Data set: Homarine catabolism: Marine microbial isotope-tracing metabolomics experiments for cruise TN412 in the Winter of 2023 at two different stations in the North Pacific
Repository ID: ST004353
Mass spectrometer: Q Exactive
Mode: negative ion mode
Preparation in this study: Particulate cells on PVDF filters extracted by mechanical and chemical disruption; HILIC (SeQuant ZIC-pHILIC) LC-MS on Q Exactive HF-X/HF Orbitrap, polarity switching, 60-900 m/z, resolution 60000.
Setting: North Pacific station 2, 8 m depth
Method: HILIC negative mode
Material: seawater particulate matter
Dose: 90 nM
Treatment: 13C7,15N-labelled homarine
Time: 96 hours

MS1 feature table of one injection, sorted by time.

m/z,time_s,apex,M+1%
241.084,310,6.3e4,-
268.925,312,7.1e4,-
239.140,312,6.4e4,-
129.055,313,9.1e4,-
229.084,313,7.3e4,-
119.048,314,6.5e4,-
151.050,314,6.4e4,-
182.047,314,6.0e4,-
129.045,314,5.8e4,-
173.083,315,3.2e5,-
121.040,315,2.6e5,-
161.083,315,2.3e5,-
123.067,315,1.6e5,-
203.093,315,1.3e5,-
117.020,315,1.2e5,-
188.057,315,1.1e5,-
176.082,315,9.9e4,-
110.024,315,6.5e4,-
192.089,315,5.2e4,-
149.071,315,4.9e4,-
213.089,316,2.1e5,-
200.094,316,1.9e5,-
142.040,316,1.6e5,-
199.073,316,1.4e5,-
96.044,316,7.6e4,-
178.073,316,7.4e4,-
164.065,316,6.7e4,-
134.054,316,6.2e4,-
165.041,316,6.0e4,-
108.044,316,5.2e4,-
97.003,316,5.1e4,-
232.084,318,5.1e4,-
100.985,319,5.6e5,-
93.000,319,1.7e5,-
76.969,321,3.3e5,-
103.029,321,6.0e4,-
215.093,322,7.2e4,-
214.109,322,5.0e4,-
158.046,323,1.7e5,-
100.003,323,6.0e4,-
72.992,323,5.6e4,-
199.170,323,5.0e4,-
61.002,324,1.8e5,-
158.072,324,1.6e5,-
94.040,324,1.3e5,-
278.116,324,7.5e4,-
139.062,324,7.2e4,-
111.055,325,5.6e5,-
138.066,325,4.3e5,-
97.040,325,3.7e5,-
125.071,325,9.5e4,-
76.003,325,7.5e4,-
116.034,325,5.8e4,-
160.070,325,5.6e4,-
123.030,325,4.9e4,-
110.035,326,3.7e5,-
104.024,327,1.7e5,-
109.051,328,1.3e5,-
110.071,328,7.6e4,-
242.105,328,5.9e4,-
82.048,328,5.0e4,-
164.057,328,4.9e4,-
213.074,329,1.6e5,-
207.066,330,8.5e4,-
179.093,331,6.0e4,-
76.987,332,2.9e5,-
141.066,332,6.4e4,-
114.935,333,5.4e4,-
61.027,333,6.5e4,-
107.060,334,5.0e4,-
97.003,335,5.6e4,-
83.043,336,6.8e4,-
119.060,337,2.2e5,-
74.993,340,5.4e4,-
126.904,341,2.1e5,-
82.029,343,5.4e5,-
187.098,343,5.6e4,-
182.047,345,5.4e4,-
61.036,345,7.7e4,-
61.027,345,7.7e4,-
213.074,347,1.4e5,-
379.882,347,6.2e4,-
313.910,348,9.3e4,-
419.874,348,5.4e4,-
129.018,349,7.2e4,-
149.054,350,5.9e4,-
126.030,350,5.0e4,-
82.029,351,5.2e5,-
122.035,351,4.3e5,-
117.020,351,1.2e5,-
112.985,351,6.1e4,-
336.328,352,7.7e4,-
337.907,353,7.3e4,-
114.935,353,6.5e4,-
292.923,353,6.1e4,-
252.930,353,5.1e4,-
140.977,354,6.9e4,-
62.984,355,2.8e5,-
207.945,355,8.5e4,-
273.917,355,6.7e4,-
61.036,355,6.4e4,-
184.007,355,5.5e4,-
358.895,355,5.4e4,-
100.985,355,5.6e5,-
66.017,355,6.8e4,-
147.030,357,9.5e4,-
201.089,357,9.4e4,-
170.047,357,7.3e4,-
61.017,357,1.9e5,-
146.046,357,7.3e4,-
96.019,357,5.8e4,-
205.073,357,5.2e4,-
135.944,358,1.7e5,-
61.961,358,1.3e5,-
62.012,358,1.0e5,-
151.070,358,6.0e4,-
164.046,359,9.0e4,-
222.063,359,7.9e4,-
96.044,359,6.1e4,-
159.030,359,5.6e4,-
164.065,359,5.2e4,-
112.039,359,5.0e4,-
129.055,360,6.1e4,-
148.070,360,5.0e4,-
61.001,361,2.6e5,-
72.992,361,6.0e4,-
419.874,361,5.5e4,-
112.051,361,5.2e4,-
214.081,362,1.5e5,-
137.054,362,5.6e4,-
73.028,366,2.6e5,-
152.038,366,7.0e4,-
97.003,366,5.0e4,-
100.985,367,5.5e5,-
197.083,367,6.5e4,-
129.045,367,5.5e4,-
108.045,367,5.1e4,-
152.082,367,4.9e4,-
189.089,368,5.8e4,-
114.935,368,5.6e4,-
61.027,369,5.2e4,-
224.094,369,6.5e4,-
187.098,369,5.6e4,-
612.797,369,4.8e4,-
293.176,370,4.9e4,-
91.039,371,5.1e5,-
89.023,371,2.0e5,-
129.091,371,6.6e4,-
61.002,372,1.9e5,-
165.041,373,5.5e4,-
232.084,373,4.8e4,-
347.886,377,5.1e4,-
136.039,378,1.6e5,-
61.036,378,8.9e4,-
64.018,379,5.9e4,-
179.093,379,5.2e4,-
61.017,379,2.6e5,-
211.912,379,5.7e4,-
114.935,379,5.3e4,-
61.017,380,4.1e5,-
144.060,381,1.0e5,-
172.007,381,7.7e4,-
79.956,381,4.9e4,-
135.970,383,5.9e4,-
242.105,383,5.3e4,-
184.007,383,5.3e4,-
97.003,383,5.2e4,-
89.013,384,2.5e5,-
142.040,384,1.3e5,-
199.073,384,9.2e4,-
243.100,384,8.7e4,-
131.060,384,5.9e4,-
170.047,384,5.6e4,-
223.074,384,5.5e4,-
176.046,384,4.9e4,-
76.987,385,2.9e5,-
146.046,385,7.0e4,-
239.140,385,6.0e4,-
255.100,385,6.0e4,-
129.045,385,5.2e4,-
151.070,385,5.2e4,-
306.058,386,6.0e4,-
103.029,387,4.9e4,-
82.029,389,5.7e5,-
134.035,389,4.7e5,-
124.059,389,5.4e4,-
61.027,389,6.3e4,-
265.044,391,7.1e4,-
158.055,391,5.8e4,-
152.082,391,5.0e4,-
272.019,392,5.6e4,-
132.019,393,5.8e4,-
243.062,394,1.3e5,-
199.062,394,5.6e4,-
440.861,395,8.7e4,-
347.886,395,7.0e4,-
137.071,395,6.9e4,-
74.992,396,5.2e4,-
61.027,397,6.4e4,-
115.039,399,1.6e5,-
229.084,399,7.4e4,-
207.066,400,4.9e4,-
122.967,401,5.4e5,-
129.055,401,5.5e4,-
244.131,401,5.0e4,-
251.079,401,5.0e4,-
114.935,402,5.3e4,-
165.074,404,9.9e4,-
255.100,406,6.3e4,-
83.043,409,6.1e4,-
123.030,409,5.0e4,-
134.046,410,8.9e4,-
214.081,411,1.3e5,-
176.046,411,4.9e4,-
400.868,413,1.9e5,-
329.050,418,6.7e4,-
108.044,418,6.0e4,-
61.017,420,3.4e5,-
158.055,421,6.2e4,-
242.105,421,6.0e4,-
144.019,421,5.0e4,-
74.993,422,1.2e5,-
132.039,422,5.5e4,-
90.027,423,1.4e5,-
61.027,423,7.4e4,-
79.956,423,6.6e4,-
134.046,426,1.1e5,-
115.014,427,5.8e4,-
170.047,427,5.1e4,-
328.046,432,4.7e5,-
61.002,432,1.1e5,-
61.027,432,6.7e4,-
157.012,434,6.5e4,-
135.030,435,4.2e5,10
63.999,435,8.1e4,-
61.017,438,1.9e5,-
65.997,439,5.6e5,-
144.056,439,5.5e5,-
111.055,439,5.4e5,-
184.062,439,5.3e5,-
125.035,439,5.1e5,-
187.062,439,5.0e5,-
93.008,439,5.0e5,-
97.040,439,4.9e5,-
119.024,439,4.9e5,-
94.040,439,4.7e5,-
67.029,439,4.7e5,-
84.019,439,4.7e5,-
158.046,439,4.5e5,-
80.011,439,4.4e5,-
151.062,439,4.3e5,-
166.957,439,4.3e5,-
294.904,439,4.3e5,-
116.024,439,4.2e5,-
178.062,439,4.2e5,-
190.073,439,4.1e5,-
166.062,439,4.1e5,-
185.083,439,4.0e5,-
161.083,439,4.0e5,-
160.051,439,4.0e5,-
173.046,439,4.0e5,-
164.046,439,3.9e5,-
204.089,439,3.7e5,-
191.093,439,3.7e5,-
216.089,439,3.7e5,-
137.046,439,3.6e5,-
165.078,439,3.6e5,-
174.078,439,3.5e5,-
146.035,439,3.5e5,-
213.089,439,3.4e5,-
69.008,439,3.4e5,-
98.024,439,3.3e5,-
174.067,439,3.3e5,-
104.024,439,3.3e5,-
162.078,439,3.3e5,-
188.057,439,3.2e5,-
205.073,439,3.2e5,-
94.004,439,3.2e5,-
228.089,439,3.1e5,-
117.020,439,3.1e5,-
201.078,439,3.0e5,-
334.897,439,3.0e5,-
137.035,439,3.0e5,-
112.040,439,3.0e5,-
120.019,439,2.9e5,-
152.046,439,2.9e5,-
148.062,439,2.8e5,-
164.082,439,2.8e5,-
96.959,439,2.8e5,-
223.073,439,2.7e5,-
201.089,439,2.7e5,-
203.093,439,2.6e5,-
239.105,439,2.6e5,-
149.082,439,2.6e5,-
193.073,439,2.6e5,-
192.089,439,2.6e5,-
123.067,439,2.5e5,-
199.073,439,2.5e5,-
176.082,439,2.5e5,-
156.942,439,2.4e5,-
255.100,439,2.4e5,-
156.056,439,2.4e5,-
143.035,439,2.4e5,-
98.035,439,2.4e5,-
210.078,439,2.3e5,-
113.035,439,2.3e5,-
112.051,439,2.3e5,-
183.067,439,2.3e5,-
191.057,439,2.3e5,-
188.094,439,2.3e5,-
96.008,439,2.2e5,-
154.061,439,2.2e5,-
138.030,439,2.1e5,-
243.100,439,2.1e5,-
139.050,439,2.1e5,-
142.040,439,2.1e5,-
229.084,439,2.1e5,-
200.057,439,2.0e5,-
140.046,439,2.0e5,-
141.066,439,2.0e5,-
94.029,439,2.0e5,-
230.105,439,2.0e5,-
150.030,439,2.0e5,-
123.019,439,2.0e5,-
151.051,439,2.0e5,-
170.047,439,2.0e5,-
115.029,439,1.9e5,-
241.084,439,1.9e5,-
146.046,439,1.9e5,-
119.048,439,1.9e5,-
147.030,439,1.9e5,-
227.105,439,1.9e5,-
169.051,439,1.8e5,-
117.045,439,1.8e5,-
187.073,439,1.8e5,-
139.062,439,1.7e5,-
218.105,439,1.7e5,-
158.072,439,1.7e5,-
110.071,439,1.7e5,-
196.062,439,1.7e5,-
199.062,439,1.7e5,-
176.046,439,1.7e5,-
72.992,439,1.7e5,-
237.089,439,1.7e5,-
176.057,439,1.6e5,-
127.050,439,1.6e5,-
167.057,439,1.6e5,-
215.094,439,1.6e5,-
217.073,439,1.6e5,-
215.068,439,1.6e5,-
95.060,439,1.6e5,-
219.088,439,1.5e5,-
115.050,439,1.5e5,-
211.073,439,1.5e5,-
155.035,439,1.4e5,-
172.051,439,1.4e5,-
269.116,439,1.4e5,-
158.035,439,1.4e5,-
87.008,439,1.4e5,-
226.073,439,1.3e5,-
93.020,439,1.3e5,-
180.077,439,1.3e5,-
252.100,439,1.3e5,-
242.105,439,1.3e5,-
185.046,439,1.3e5,-
251.105,439,1.3e5,-
110.024,439,1.3e5,-
207.088,439,1.3e5,-
226.084,439,1.2e5,-
179.093,439,1.2e5,-
180.958,439,1.2e5,-
162.030,439,1.2e5,-
224.094,439,1.1e5,-
176.094,439,1.1e5,-
177.041,439,1.1e5,-
119.035,439,1.1e5,-
99.055,439,1.1e5,-
145.983,439,1.1e5,-
85.040,439,9.7e4,-
203.057,439,9.5e4,-
125.071,439,9.3e4,-
246.930,439,8.9e4,-
203.104,439,8.5e4,-
100.003,439,8.4e4,-
61.036,439,8.2e4,-
64.018,439,8.0e4,-
197.083,439,7.9e4,-
164.057,439,7.2e4,-
116.034,439,7.2e4,-
182.047,439,7.1e4,-
129.045,439,6.9e4,-
103.029,439,6.2e4,-
165.041,439,6.2e4,-
153.030,439,6.0e4,-
128.034,439,5.3e4,-
61.002,441,1.2e5,-
131.061,441,6.2e4,-
61.017,442,3.7e5,-
102.055,442,1.0e5,-
114.019,443,1.9e5,-
